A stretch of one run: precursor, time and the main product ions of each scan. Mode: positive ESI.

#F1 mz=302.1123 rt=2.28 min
#m/e,Relative intensity [%]
302.114,86
290.152,11
285.122,12
280.024,9
268.111,10
263.162,14
260.176,11
254.880,12
249.101,8
248.906,9
243.102,8
230.119,10
186.109,8
174.985,11
174.087,9
167.076,8
166.076,11
165.067,31
153.076,8
150.075,12
149.993,9
149.069,100
148.060,28
138.057,15
137.048,10
136.122,10
117.973,8
89.060,8

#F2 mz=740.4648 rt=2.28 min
#m/e,Relative intensity [%]
740.467,71
737.449,16
724.434,32
723.426,75
595.261,15
550.749,12
524.415,14
521.985,12
482.119,16
429.477,12
410.122,12
409.111,12
397.243,14
386.148,12
353.198,22
310.186,13
309.188,25
289.106,13
257.147,16
221.133,30
194.954,12
192.063,12
177.111,45
147.081,13
133.085,56
131.075,12
103.035,12
89.060,100

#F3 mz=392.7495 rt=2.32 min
#m/e,Relative intensity [%]
391.183,7
391.142,5
347.078,5
283.174,7
251.110,4
221.136,14
199.131,6
188.106,10
177.110,35
175.100,7
166.088,15
164.102,11
155.099,6
152.056,6
147.067,4
146.093,17
144.077,11
134.085,6
133.085,82
124.082,23
111.071,7
103.080,5
103.035,8
102.067,11
91.077,7
90.064,9
89.059,100
80.058,4

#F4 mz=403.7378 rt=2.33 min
#m/e,Relative intensity [%]
401.143,9
395.742,8
375.029,9
271.130,11
258.162,7
251.080,9
250.080,8
231.792,8
221.139,8
218.103,7
210.120,15
209.758,9
199.130,9
196.087,13
188.103,27
177.112,42
166.094,24
146.094,8
144.077,11
135.098,8
133.085,62
133.063,10
124.989,7
124.053,10
110.058,7
107.067,16
89.060,100
87.042,20

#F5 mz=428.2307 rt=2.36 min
#m/e,Relative intensity [%]
428.231,100
426.222,4
425.723,5
425.227,2
419.228,1
375.197,1
331.132,1
261.132,1
251.078,1
222.132,1
221.138,2
210.126,1
208.057,1
199.094,1
188.102,2
177.113,5
175.095,1
166.088,5
164.103,1
159.100,1
133.087,12
131.072,2
130.065,1
121.089,1
120.077,1
90.061,1
89.058,9
87.045,2

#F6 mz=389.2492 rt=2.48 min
#m/e,Relative intensity [%]
389.250,100
387.238,12
387.143,5
374.239,5
370.266,6
353.245,5
344.202,5
344.058,5
295.105,6
267.063,4
242.119,4
237.132,4
233.151,6
231.080,4
227.116,5
226.896,6
194.048,4
188.101,6
183.079,5
166.091,6
149.020,4
145.099,5
142.090,5
133.086,4
131.085,4
130.064,5
105.043,5
83.083,5

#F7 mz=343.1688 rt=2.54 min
#m/e,Relative intensity [%]
343.167,100
341.162,12
336.672,6
323.094,6
315.173,7
315.088,5
288.086,6
282.174,5
282.091,6
275.067,6
238.101,5
222.044,4
210.151,5
196.083,6
187.178,4
171.116,10
171.059,5
163.081,6
163.044,7
161.137,8
158.092,7
158.071,5
153.043,6
152.053,6
123.041,6
116.061,5
107.082,5
89.056,9

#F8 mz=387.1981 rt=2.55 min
#m/e,Relative intensity [%]
387.198,100
385.286,4
385.180,13
348.062,4
338.248,4
334.188,3
311.691,4
269.204,3
262.108,3
261.136,3
244.138,4
233.071,4
227.070,4
221.133,3
214.064,4
187.100,4
181.057,4
180.101,3
178.127,3
177.125,3
171.044,3
160.098,3
150.056,4
145.153,5
145.039,3
127.093,3
124.082,9
89.058,4

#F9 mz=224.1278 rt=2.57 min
#m/e,Relative intensity [%]
224.129,100
195.095,8
191.000,6
187.111,7
177.978,6
177.082,5
163.074,6
160.990,5
150.090,11
148.052,9
141.961,7
137.083,8
126.950,5
119.960,11
105.071,6
95.084,4
93.060,3
91.054,9

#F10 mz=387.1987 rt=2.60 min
#m/e,Relative intensity [%]
387.196,100
378.092,7
369.285,6
365.130,6
333.346,6
325.158,7
307.154,5
251.045,7
220.095,5
217.103,8
209.075,6
204.092,8
200.136,9
188.072,6
181.017,6
177.089,6
174.086,7
159.129,6
157.085,8
151.038,6
136.121,6
133.101,10
124.124,6
123.122,9
119.028,5
116.081,7
89.062,5
85.083,6

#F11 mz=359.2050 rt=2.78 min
#m/e,Relative intensity [%]
359.203,100
329.121,9
314.207,7
305.177,7
305.115,8
299.153,7
296.005,8
276.076,6
248.072,7
237.192,8
236.117,8
227.017,11
206.157,8
191.991,8
189.111,6
181.125,6
176.103,6
158.092,9
155.034,8
135.016,8
134.097,7
133.929,6
123.053,7
117.070,6
96.093,8
86.093,9
84.082,7
83.083,7

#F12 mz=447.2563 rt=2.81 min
#m/e,Relative intensity [%]
447.255,100
445.334,4
445.234,4
444.338,4
431.336,26
430.331,73
429.331,6
428.316,11
388.204,3
305.046,3
300.219,3
297.091,3
255.061,3
222.974,3
189.988,3
187.097,3
182.128,3
180.093,4
174.100,3
168.101,3
161.135,9
149.023,3
145.108,3
143.086,4
133.104,3
128.069,18
121.080,3
81.068,4

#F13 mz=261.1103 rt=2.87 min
#m/e,Relative intensity [%]
261.111,100
242.204,8
220.099,8
204.949,4
190.077,15
181.038,6
136.930,10
123.074,9

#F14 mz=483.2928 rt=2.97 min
#m/e,Relative intensity [%]
481.267,9
481.203,11
480.763,4
480.344,2
476.237,2
449.242,3
420.289,2
418.282,3
412.044,2
340.137,3
306.140,3
281.159,3
277.150,3
264.178,2
254.141,6
253.139,100
246.090,2
212.267,3
189.098,3
185.073,3
177.119,4
155.054,3
144.060,2
130.066,2
128.060,3
117.069,4
89.063,2
86.097,2

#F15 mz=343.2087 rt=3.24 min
#m/e,Relative intensity [%]
343.208,100
318.179,4
317.165,3
295.109,2
266.090,2
240.235,7
222.020,3
221.132,4
207.150,3
205.147,3
197.078,2
184.945,2
173.039,3
147.120,3
140.118,3
123.116,3
105.069,2
97.066,3
96.015,2
95.084,2
86.103,4

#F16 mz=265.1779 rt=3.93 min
#m/e,Relative intensity [%]
265.179,100
240.108,10
204.180,8
192.910,9
183.002,8
135.077,5
133.111,12
132.996,11

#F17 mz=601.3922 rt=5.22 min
#m/e,Relative intensity [%]
601.392,100
599.403,2
599.180,2
598.842,1
598.399,2
597.875,2
455.102,2
359.294,2
343.304,1
322.908,1
290.712,2
283.268,2
255.237,1
243.114,1
229.189,2
197.127,2
181.200,2
179.147,2
172.140,2
171.145,1
163.070,1
144.101,2
143.083,1
134.096,1
133.084,1
121.066,2
113.097,1
95.090,2

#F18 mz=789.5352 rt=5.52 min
#m/e,Relative intensity [%]
789.532,100
787.527,2
786.581,1
785.593,1
768.565,1
673.376,1
608.457,1
607.416,1
564.390,1
548.407,1
547.406,1
487.462,1
487.378,1
427.355,1
367.334,1
310.280,2
309.278,2
283.265,1
199.097,1
177.112,1
175.132,1
159.118,1
149.133,1
147.117,1
135.117,1
107.088,1
95.088,1
81.071,1

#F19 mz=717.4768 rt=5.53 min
#m/e,Relative intensity [%]
717.477,100
715.539,1
715.447,1
714.530,1
713.520,1
573.365,1
545.324,1
309.277,1
283.266,1
264.264,1
200.173,1
199.168,2
177.112,1
172.143,1
171.137,2
89.059,1

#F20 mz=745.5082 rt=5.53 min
#m/e,Relative intensity [%]
745.509,100
742.571,1
311.285,1
310.284,2
309.281,2
283.261,1
227.200,1
89.059,1

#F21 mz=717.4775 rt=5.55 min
#m/e,Relative intensity [%]
717.477,100
714.526,1
713.526,1
573.354,1
545.334,1
309.278,1
283.261,1
200.172,1
199.170,3
173.144,1
171.139,3

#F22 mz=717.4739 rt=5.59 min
#m/e,Relative intensity [%]
717.476,100
715.953,1
715.461,11
714.550,1
663.411,1
657.463,1
602.389,1
601.395,1
543.368,1
518.300,1
517.305,1
483.346,1
375.713,1
311.299,1
309.281,1
283.261,1
228.200,2
227.202,2
226.171,1
175.159,1
171.136,1
145.099,1
144.112,1
143.109,2
117.090,1
115.056,1
107.086,1
83.084,1

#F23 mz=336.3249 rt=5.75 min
#m/e,Relative intensity [%]
336.325,100
225.181,5
224.176,88
195.130,13
194.124,6
152.138,5
150.123,7
137.124,2

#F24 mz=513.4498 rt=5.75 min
#m/e,Relative intensity [%]
513.450,100
511.393,1
456.435,1
455.430,4
421.329,1
406.229,1
365.376,1
333.259,1
312.367,4
311.360,18
311.313,1
276.173,2
275.170,7
267.329,1
265.217,1
236.205,1
232.176,1
231.128,1
188.141,1
177.151,1
155.129,1
133.114,2
111.104,1
109.122,1
95.106,2
89.079,1
87.062,1
85.118,1

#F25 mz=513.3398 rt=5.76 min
#m/e,Relative intensity [%]
513.339,100
469.321,1
456.337,1
455.333,3
377.213,1
312.298,2
311.294,10
283.260,1
276.111,1
275.110,9
267.270,1
231.082,3
177.110,1
166.091,1
144.073,1
133.087,1
89.060,1
83.086,1

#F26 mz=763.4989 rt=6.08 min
#m/e,Relative intensity [%]
763.498,72
761.502,100
760.485,3
759.484,3
703.494,2

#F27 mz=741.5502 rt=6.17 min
#m/e,Relative intensity [%]
741.552,10
682.509,4
681.509,9
443.370,2
369.299,3
312.298,19
311.294,100
228.202,8
227.201,33
177.111,6
172.143,3
171.138,31
133.083,9
89.059,4

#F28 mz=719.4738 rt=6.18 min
#m/e,Relative intensity [%]
719.471,52
717.475,100
716.466,14
715.469,3
659.461,3
545.330,3
490.268,2
489.263,4
311.293,4
227.201,6
171.138,6

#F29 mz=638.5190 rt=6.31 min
#m/e,Relative intensity [%]
638.519,100
635.429,3
594.462,7
593.462,13
313.302,4
312.298,15
311.294,96
311.238,3
199.168,4
177.108,2
171.139,2
133.084,6
89.059,4

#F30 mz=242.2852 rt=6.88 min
#m/e,Relative intensity [%]
242.285,100
212.124,10
163.143,10
148.083,7
85.101,6

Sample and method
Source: Homo sapiens
Acquired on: maXis
Sample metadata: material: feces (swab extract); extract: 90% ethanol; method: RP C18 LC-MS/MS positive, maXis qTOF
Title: AMG 500 antibiotics 09222016
Tags: Fecal, American Gut, antibiotic
